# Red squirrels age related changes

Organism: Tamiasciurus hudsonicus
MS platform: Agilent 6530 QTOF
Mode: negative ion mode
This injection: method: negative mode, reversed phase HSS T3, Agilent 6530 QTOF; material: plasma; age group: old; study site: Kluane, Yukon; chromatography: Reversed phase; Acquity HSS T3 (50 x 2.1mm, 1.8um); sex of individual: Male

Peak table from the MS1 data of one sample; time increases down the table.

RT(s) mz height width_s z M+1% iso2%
1354 758.570 5.8e3 3 1 48 -
1354 441.322 5.3e3 3 1 29 -
1354 580.368 4.6e3 3 - - -
1354 407.170 2.9e3 5 - - -
1354 650.330 2.9e3 4 - - -
1354 431.277 2.2e3 2 - - -
1354 827.576 1.9e3 3 - - -
1354 437.326 1.2e4 3 - - -
1354 892.583 1.2e4 4 1 55 20
1354 459.310 7.3e3 4 1 30 -
1354 399.309 4.6e3 3 - - -
1354 128.950 3.2e3 5 - - -
1354 394.128 3.1e3 3 - - -
1354 798.565 2.9e3 4 1 50 -
1354 957.582 2.6e3 3 - - -
1354 375.149 2.4e3 4 - - -
1354 707.403 2.2e3 5 1 55 -
1354 471.309 2.1e3 4 - - -
1354 412.113 1.7e3 3 - - -
1355 144.923 1.3e4 3 1 14 -
1355 413.193 1.2e4 4 1 27 -
1355 449.326 1.2e4 6 1 32 -
1355 877.631 1.1e4 3 1 58 22
1355 381.262 1.1e4 4 1 27 42
1355 134.894 8.6e3 3 1 13 31
1355 434.110 8.6e3 2 1 29 -
1355 265.218 7.8e3 4 - - -
1355 191.860 6.1e3 2 - - -
1355 457.283 5.8e3 4 1 27 -
1355 871.613 5.8e3 3 1 64 25
1355 338.269 5.3e3 3 - - -
1355 153.868 4.5e3 3 - - -
1355 713.404 4.2e3 3 - - -
1355 403.161 3.7e3 4 - - -
1355 945.620 3.7e3 3 1 60 -
1355 635.388 3.6e3 7 - - -
1355 439.067 3.2e3 2 - - -
1355 676.359 3.2e3 3 - - -
1355 465.328 3.1e3 10 - - -
1355 887.574 3.0e3 5 1 56 -
1355 299.258 3.0e3 2 - - -
1355 117.929 2.9e3 4 - - -
1355 155.866 2.8e3 2 - - -
1355 489.334 2.8e3 4 1 43 -
1355 422.143 2.7e3 3 - - -
1355 197.808 2.7e3 2 - - -
1355 455.335 2.6e3 10 - - -
1355 487.323 2.5e3 4 - - -
1355 692.414 2.5e3 4 1 70 -
1355 353.203 2.4e3 5 - - -
1355 677.362 2.4e3 3 - - -
1355 98.940 2.4e3 4 - - -
1355 215.032 2.2e3 3 - - -
1355 454.128 2.2e3 4 - - -
1355 275.169 2.2e3 4 - - -
1355 118.926 2.1e3 3 - - -
1355 405.155 2.0e3 3 - - -
1355 384.237 2.0e3 5 - - -
1355 195.810 1.9e3 2 - - -
1355 481.180 1.8e3 5 - - -
1355 605.421 1.7e3 5 - - -
1355 686.389 1.7e3 3 - - -
1355 467.338 9.1e3 4 1 35 -
1355 450.172 8.7e3 5 1 41 13
1355 423.312 3.7e3 5 1 33 -
1355 647.344 3.5e3 4 1 51 77
1355 918.607 2.2e3 2 1 81 -
1356 657.368 1.1e4 4 - - -
1356 297.243 9.7e3 3 1 21 -
1356 914.615 6.6e3 4 1 72 30
1356 659.368 5.1e3 4 - - -
1356 696.368 4.5e3 5 1 65 31
1356 464.153 3.8e3 5 1 42 -
1356 986.662 2.6e3 4 - - -
1356 179.056 2.4e3 21 - - -
1356 868.571 1.3e4 3 1 50 16
1356 985.664 2.1e3 3 - - -
1356 491.361 2.0e3 11 - - -
1356 612.485 1.9e3 5 - - -
1357 654.314 7.3e3 2 - - -
1357 473.324 5.8e3 6 1 36 -
1357 626.324 4.1e3 5 - - -
1357 602.513 2.3e3 2 - - -
1357 370.295 2.3e3 2 - - -
1357 658.388 6.5e3 3 - - -
1357 865.589 4.2e3 2 1 87 74
1357 713.511 4.1e3 3 1 58 -
1357 974.703 3.6e3 3 1 58 -
1357 834.533 3.5e3 6 1 52 30
1357 581.370 2.1e3 3 - - -
1357 392.164 1.7e3 5 - - -
1358 776.582 7.8e3 3 1 50 14
1358 614.365 5.4e3 3 1 61 -
1358 633.373 2.7e3 3 - - -
1358 844.568 2.6e3 3 - - -
1358 745.577 2.6e3 3 - - -
1358 440.149 2.1e3 4 - - -
1358 774.462 2.0e3 2 1 73 -
1358 321.202 1.3e4 3 - - -
1358 353.145 6.5e3 3 1 33 -
